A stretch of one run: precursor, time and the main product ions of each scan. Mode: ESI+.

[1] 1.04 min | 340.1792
Strong:
244.129
Medium:
110.071 / 147.077 / 227.104 / 266.122 / 305.136 / 323.146
Weak:
111.075 / 130.050 / 188.069 / 221.102 / 245.133 / 267.135 / 306.106

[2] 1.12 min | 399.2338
Strong:
399.233
Medium:
188.069 / 205.095
Weak:
115.086 / 116.073 / 158.092 / 175.118 / 189.074 / 197.125 / 206.100 / 230.099 / 235.092 / 315.137 / 332.140

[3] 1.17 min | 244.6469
Strong:
98.060 / 101.111 / 129.101 / 130.089 / 147.110 / 158.048 / 181.104 / 189.125 / 197.154 / 217.134
Medium:
84.083 / 174.068 / 197.124 / 243.136

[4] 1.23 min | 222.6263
Strong:
84.045 / 130.051 / 173.129
Medium:
86.098 / 87.049 / 88.041 / 102.058 / 115.089 / 166.120 / 174.134 / 185.162 / 190.108 / 201.121 / 203.087

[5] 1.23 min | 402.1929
Strong:
148.060 / 188.071 / 203.100 / 235.091 / 332.143 / 400.229
Medium:
130.052 / 173.096 / 185.130 / 205.099 / 230.155 / 240.133 / 314.140 / 333.151

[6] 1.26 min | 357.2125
Strong:
242.149 / 357.213
Medium:
86.094 / 199.181 / 209.097 / 227.179 / 243.154 / 244.132
Weak:
129.090 / 181.102 / 189.118 / 227.107 / 228.128 / 355.200

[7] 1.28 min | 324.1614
Strong:
272.137
Medium:
112.089 / 116.071 / 120.081 / 166.088 / 183.149 / 213.095 / 229.121 / 229.158 / 235.108 / 247.148 / 251.131 / 273.137 / 324.157

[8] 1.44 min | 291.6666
Strong:
215.136 / 240.135
Medium:
110.073 / 129.103 / 130.064 / 132.100 / 188.071 / 216.134 / 219.157 / 239.150 / 244.139 / 247.099 / 247.159 / 251.153

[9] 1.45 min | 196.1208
Strong:
120.083
Medium:
106.063 / 121.086 / 129.099 / 147.113 / 169.134
Weak:
84.084 / 97.070 / 98.077 / 156.090 / 166.086 / 167.082 / 176.116 / 177.109

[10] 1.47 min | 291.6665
Strong:
129.102 / 215.143 / 219.155 / 227.113 / 240.135 / 245.146
Medium:
118.090 / 139.126 / 201.102 / 221.177 / 247.107 / 247.160 / 261.154 / 290.155

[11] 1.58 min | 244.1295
Strong:
244.128
Medium:
226.126
Weak:
86.099 / 101.110 / 129.102 / 147.075 / 147.110 / 159.123 / 180.091 / 198.124 / 199.091 / 215.141 / 217.133 / 227.145

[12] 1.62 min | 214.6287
Strong:
130.051
Medium:
115.089 / 157.133 / 185.128
Weak:
84.043 / 86.095 / 101.076 / 102.059 / 115.073 / 131.052 / 166.123 / 169.132 / 186.128 / 211.147

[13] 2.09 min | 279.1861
Strong:
116.071
Medium:
230.150
Weak:
117.075 / 129.102 / 183.150 / 212.142 / 256.166 / 279.187

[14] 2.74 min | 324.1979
Strong:
116.071 / 209.103
Medium:
192.075 / 244.129 / 322.184
Weak:
166.060 / 181.113 / 185.166 / 210.104 / 213.162 / 233.136 / 261.135 / 279.148 / 304.176

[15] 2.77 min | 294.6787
Strong:
116.072 / 263.149
Medium:
235.153
Weak:
86.096 / 95.061 / 117.073 / 122.071 / 183.148 / 236.159 / 251.155 / 264.155

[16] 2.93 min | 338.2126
Strong:
116.071
Medium:
166.062 / 237.137 / 251.149
Weak:
86.099 / 110.071 / 117.075 / 215.143 / 220.108 / 223.149 / 233.137 / 238.135 / 261.133 / 279.144

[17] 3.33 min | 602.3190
Strong:
229.155 / 602.322
Medium:
183.149 / 230.110 / 230.159 / 331.163 / 337.225 / 342.239
Weak:
199.107 / 217.126 / 235.143 / 245.130 / 326.205 / 600.338

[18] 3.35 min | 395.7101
Strong:
229.156
Medium:
86.098 / 116.074 / 217.133 / 218.137 / 230.158 / 233.127 / 245.133 / 261.119 / 273.124 / 290.147 / 394.177
Weak:
286.161 / 318.146

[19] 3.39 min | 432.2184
Strong:
120.082
Medium:
116.074 / 217.136 / 223.108 / 227.102 / 245.128 / 316.157 / 326.168
Weak:
118.086 / 169.094 / 199.107 / 244.127 / 298.141 / 322.163

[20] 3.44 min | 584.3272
Strong:
116.072 / 211.145 / 229.153 / 230.113 / 326.208
Medium:
132.102 / 214.120 / 215.136 / 216.101 / 228.132 / 244.136 / 252.133 / 415.209 / 584.325

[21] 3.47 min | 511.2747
Strong:
245.114
Medium:
116.071 / 171.147 / 199.145 / 215.141 / 283.129 / 396.209
Weak:
213.155 / 226.130 / 229.150 / 230.111 / 244.124 / 246.117 / 342.175

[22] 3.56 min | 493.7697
Strong:
116.071
Medium:
183.149 / 217.137 / 229.156 / 235.144 / 240.175 / 245.126 / 263.143 / 337.219 / 480.281
Weak:
155.084 / 230.156 / 383.221 / 399.198

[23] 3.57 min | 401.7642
Strong:
229.154
Medium:
116.071 / 251.150 / 364.232
Weak:
110.072 / 166.064 / 230.159 / 231.160 / 234.126 / 252.157 / 261.143 / 279.154 / 365.241 / 376.201

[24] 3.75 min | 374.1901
Strong:
116.073 / 174.129 / 231.149 / 263.136
Medium:
213.135 / 229.161 / 244.178 / 252.134 / 259.146 / 263.048 / 275.132 / 280.124 / 300.114 / 354.120

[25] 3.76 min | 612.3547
Strong:
229.154 / 230.115 / 245.117 / 344.184
Medium:
171.146 / 199.144 / 215.140 / 227.100 / 244.131 / 287.150 / 296.195 / 298.212 / 383.229 / 455.272

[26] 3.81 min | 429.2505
Strong:
298.175 / 429.249
Medium:
116.073 / 171.091 / 215.142 / 227.155 / 229.157 / 312.169 / 313.167 / 316.157
Weak:
117.076 / 158.083 / 175.105 / 299.187

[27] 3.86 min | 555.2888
Strong:
120.082 / 236.138 / 264.136 / 326.209
Medium:
151.052 / 215.140 / 219.115 / 223.111 / 229.156 / 245.111 / 263.138 / 360.191 / 552.246 / 553.261

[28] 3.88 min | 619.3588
Strong:
213.162 / 312.225 / 344.183
Medium:
183.153 / 199.110 / 217.133 / 227.107 / 229.154 / 245.126 / 313.227 / 342.180 / 583.322
Weak:
209.091 / 244.126

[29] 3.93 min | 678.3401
Strong:
183.149 / 211.143 / 258.067 / 325.137 / 326.205 / 678.336
Medium:
229.156 / 230.115 / 240.019 / 244.128 / 245.118 / 353.134 / 354.154 / 563.275

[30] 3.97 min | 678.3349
Strong:
211.147 / 258.060 / 325.140 / 326.206 / 678.337
Medium:
183.145 / 229.150 / 244.135 / 245.110 / 326.139 / 344.178 / 353.137 / 450.184 / 563.263

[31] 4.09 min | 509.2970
Strong:
229.154 / 281.151
Medium:
201.113 / 229.128 / 245.114 / 394.231 / 507.263
Weak:
125.042 / 184.099 / 263.134 / 326.202 / 332.148 / 359.161 / 395.234

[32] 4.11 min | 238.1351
Strong:
238.132
Medium:
163.079
Weak:
105.034 / 117.059 / 121.078 / 133.836 / 139.089 / 143.105 / 163.058 / 164.079 / 209.091 / 219.070

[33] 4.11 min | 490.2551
Strong:
229.154
Medium:
122.096 / 211.143 / 231.093 / 245.132 / 490.255
Weak:
120.081 / 185.078 / 197.128 / 201.144 / 239.167 / 244.137 / 247.105 / 263.150

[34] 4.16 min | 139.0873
Strong:
121.072
Medium:
96.066 / 109.076

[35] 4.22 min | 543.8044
Strong:
116.069
Medium:
215.135 / 229.154
Weak:
86.077 / 196.116 / 201.131 / 211.128 / 230.159 / 253.088 / 300.183 / 327.192 / 328.205 / 528.299 / 542.263

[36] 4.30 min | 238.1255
Strong:
238.128
Weak:
99.115 / 104.094 / 167.073 / 206.106 / 219.145 / 221.108

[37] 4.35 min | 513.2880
Strong:
229.157 / 245.115
Medium:
116.052 / 116.068 / 159.088 / 213.150 / 242.162 / 243.134 / 246.122 / 274.830 / 285.132 / 285.181 / 343.139 / 511.326

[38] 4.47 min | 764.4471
Strong:
244.127
Medium:
159.114 / 245.125 / 294.184 / 326.174 / 344.182
Weak:
229.147 / 230.114 / 312.188 / 338.158 / 349.147 / 360.179 / 394.214 / 520.336

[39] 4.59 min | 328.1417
Strong:
328.139
Medium:
185.167 / 213.096 / 213.160 / 238.108 / 244.118 / 259.117 / 268.125 / 298.119 / 310.139
Weak:
168.077 / 202.100 / 229.103 / 296.120

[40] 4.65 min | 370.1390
Strong:
370.143
Medium:
130.052 / 176.118 / 210.071 / 211.109 / 213.156 / 229.147 / 245.119 / 250.103 / 267.171 / 271.113 / 307.136 / 323.137 / 324.122

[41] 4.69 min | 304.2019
Strong:
130.060 / 143.108 / 215.131 / 218.132 / 219.094 / 248.141 / 264.980 / 267.193 / 276.885 / 302.318
Medium:
183.137

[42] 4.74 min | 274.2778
Strong:
274.274
Medium:
226.147 / 257.270 / 268.988
Weak:
91.037 / 180.957 / 209.253 / 233.130 / 239.163 / 253.008 / 257.206

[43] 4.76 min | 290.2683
Strong:
290.265
Medium:
86.100 / 110.069 / 116.078 / 251.153
Weak:
95.060 / 132.109 / 215.969 / 221.123 / 223.145 / 231.172 / 239.176 / 242.250 / 252.131

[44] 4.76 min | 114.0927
Strong:
114.095
Weak:
96.029 / 100.934

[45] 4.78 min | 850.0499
Strong:
807.999
Medium:
807.902 / 850.060
Weak:
246.135 / 295.100 / 329.948 / 390.178 / 402.225 / 509.240 / 543.940 / 635.962 / 675.976 / 676.973 / 808.986

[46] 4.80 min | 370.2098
Strong:
229.156 / 273.139
Medium:
205.074 / 230.155 / 301.140
Weak:
116.078 / 132.968 / 183.154 / 211.119 / 228.098 / 233.114 / 273.055 / 274.141 / 291.173

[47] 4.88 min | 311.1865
Strong:
209.111 / 210.117 / 237.112 / 255.130 / 265.162 / 286.975
Medium:
175.156 / 195.011 / 211.129 / 238.101 / 269.860 / 294.251 / 301.160 / 309.200

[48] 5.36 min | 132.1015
Strong:
132.104
Medium:
86.096
Weak:
86.089 / 87.804

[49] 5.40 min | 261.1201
Strong:
185.085
Medium:
123.991 / 221.915

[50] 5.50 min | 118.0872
Strong:
118.086
Medium:
118.057

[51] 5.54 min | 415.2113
Strong:
133.065
Medium:
113.059 / 131.070 / 225.059 / 233.137 / 281.136 / 302.177 / 395.285
Weak:
289.114 / 315.050 / 365.015 / 413.359

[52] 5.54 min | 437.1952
Strong:
437.191
Medium:
121.076 / 136.012 / 167.044 / 197.122 / 370.993 / 435.252
Weak:
116.845 / 193.095 / 237.126 / 278.218 / 377.059 / 393.121 / 412.153

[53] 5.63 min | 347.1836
Strong:
347.187
Weak:
156.138 / 166.070 / 191.079 / 198.100 / 213.185 / 220.116 / 225.074 / 285.024 / 305.039 / 321.839 / 323.091 / 329.216 / 331.137

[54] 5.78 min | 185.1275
Strong:
185.126
Medium:
102.025
Weak:
106.075 / 143.920 / 167.130

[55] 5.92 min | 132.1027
Strong:
132.102
Medium:
131.124 / 132.069
Weak:
131.165

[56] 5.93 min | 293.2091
Strong:
101.063 / 219.175 / 221.124 / 233.098 / 235.167
Medium:
114.138 / 237.262 / 275.268

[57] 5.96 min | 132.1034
Strong:
86.097 / 132.102
Weak:
86.081

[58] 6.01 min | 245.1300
Strong:
97.983 / 181.095 / 221.028
Medium:
143.042

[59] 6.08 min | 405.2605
Strong:
405.264
Weak:
136.145 / 235.104 / 308.180 / 323.212 / 334.925 / 346.820 / 353.375 / 383.004 / 385.102 / 385.133 / 398.970

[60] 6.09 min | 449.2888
Strong:
265.179 / 270.173 / 291.100 / 311.190 / 351.171 / 390.141 / 407.172 / 447.297
Medium:
148.088 / 272.004 / 323.230 / 392.200 / 419.005 / 447.259

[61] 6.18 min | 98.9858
Strong:
98.985
Weak:
96.064

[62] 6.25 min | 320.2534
Strong:
124.037 / 216.090 / 303.094
Medium:
261.326 / 270.198

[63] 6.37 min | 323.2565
Strong:
323.253
Weak:
151.905 / 176.995 / 247.220 / 283.259 / 321.199

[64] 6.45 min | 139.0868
Strong:
139.090
Medium:
109.075 / 121.078

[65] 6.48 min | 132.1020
Strong:
132.102
Medium:
86.092

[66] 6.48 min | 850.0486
Strong:
808.000
Medium:
808.997 / 850.051
Weak:
229.962 / 258.114 / 297.932 / 319.936 / 526.968 / 564.955 / 676.002 / 685.331 / 807.853 / 808.925 / 847.432

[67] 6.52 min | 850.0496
Strong:
807.990
Medium:
675.964 / 807.840 / 809.014 / 850.043
Weak:
227.927 / 280.922 / 388.992 / 409.971 / 450.753 / 451.952 / 563.931 / 563.970 / 658.896

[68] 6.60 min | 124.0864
Strong:
124.088
Weak:
93.401

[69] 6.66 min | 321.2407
Strong:
321.245
Weak:
201.128 / 212.117 / 221.046 / 224.899 / 235.112 / 283.921 / 292.140 / 305.251 / 319.224

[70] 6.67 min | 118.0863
Strong:
118.086
Weak:
94.942

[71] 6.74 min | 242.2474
Strong:
242.245
Weak:
102.092 / 115.985 / 167.894 / 181.103 / 185.212

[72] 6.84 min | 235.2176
Strong:
235.219
Weak:
179.107 / 180.076

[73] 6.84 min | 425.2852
Strong:
191.148 / 195.086 / 389.335 / 423.299

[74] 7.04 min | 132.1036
Strong:
132.104
Medium:
86.097
Weak:
121.958

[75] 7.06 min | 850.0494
Strong:
807.999
Medium:
563.981 / 807.896 / 809.009
Weak:
230.025 / 245.106 / 246.922 / 339.941 / 431.953 / 441.996 / 521.111 / 524.845 / 563.918 / 655.956

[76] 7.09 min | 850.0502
Strong:
808.008 / 850.056
Medium:
366.978 / 656.995 / 675.996 / 807.907 / 808.959 / 809.031
Weak:
230.912 / 236.962 / 248.900 / 340.937 / 383.225 / 552.022

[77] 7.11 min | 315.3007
Strong:
256.265
Medium:
89.064 / 109.095 / 197.063 / 256.232 / 257.265 / 281.242 / 313.276
Weak:
312.124

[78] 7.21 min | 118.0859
Strong:
118.089

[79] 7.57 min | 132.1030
Strong:
132.103
Medium:
86.098

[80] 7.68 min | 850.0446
Strong:
808.006
Medium:
214.963 / 299.934 / 675.990 / 808.942 / 809.030 / 850.045
Weak:
282.962 / 357.947 / 401.109 / 563.929 / 583.975 / 675.931 / 808.992

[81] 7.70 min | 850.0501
Strong:
808.003
Medium:
113.092 / 451.946 / 563.954 / 635.977 / 675.918 / 807.920 / 808.995 / 850.054
Weak:
244.842 / 266.881 / 328.944 / 431.959 / 675.963

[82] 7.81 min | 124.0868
Strong:
124.089
Medium:
124.070
Weak:
123.088

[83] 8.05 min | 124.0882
Strong:
124.089
Weak:
124.056

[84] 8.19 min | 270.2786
Strong:
101.073 / 109.100 / 252.264
Medium:
91.052 / 211.838

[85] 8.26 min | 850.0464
Strong:
807.983
Medium:
237.125 / 247.931 / 248.927 / 267.124 / 299.926 / 319.920 / 359.930 / 675.979 / 807.878 / 808.999
Weak:
227.922 / 583.965 / 675.390

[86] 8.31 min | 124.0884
Strong:
124.088
Weak:
80.047

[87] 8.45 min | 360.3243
Strong:
360.328
Medium:
191.062
Weak:
162.892 / 163.899 / 180.901 / 190.903 / 205.063 / 341.188 / 355.975

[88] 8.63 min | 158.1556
Strong:
158.155
Medium:
102.079
Weak:
114.095

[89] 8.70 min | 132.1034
Strong:
132.103
Medium:
86.098
Weak:
86.078 / 121.976

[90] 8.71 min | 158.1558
Strong:
158.157
Medium:
102.068 / 117.960
Weak:
127.018

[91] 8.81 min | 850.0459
Strong:
808.008
Medium:
675.977 / 808.991 / 850.056
Weak:
175.125 / 177.014 / 216.133 / 221.935 / 342.991 / 370.979 / 371.101 / 445.119 / 677.980 / 809.046

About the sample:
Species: Staphylococcus cohnii
Mass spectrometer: maXis
Study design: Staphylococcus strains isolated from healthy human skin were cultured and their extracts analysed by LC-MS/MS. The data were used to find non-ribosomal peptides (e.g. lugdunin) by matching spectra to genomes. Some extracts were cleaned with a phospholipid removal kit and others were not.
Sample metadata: extract: methanol; setting: healthy human skin isolate; material: bacterial culture supernatant extract; medium: Tryptic Soy Broth
Project: Staphylococcus healthy skin isolates
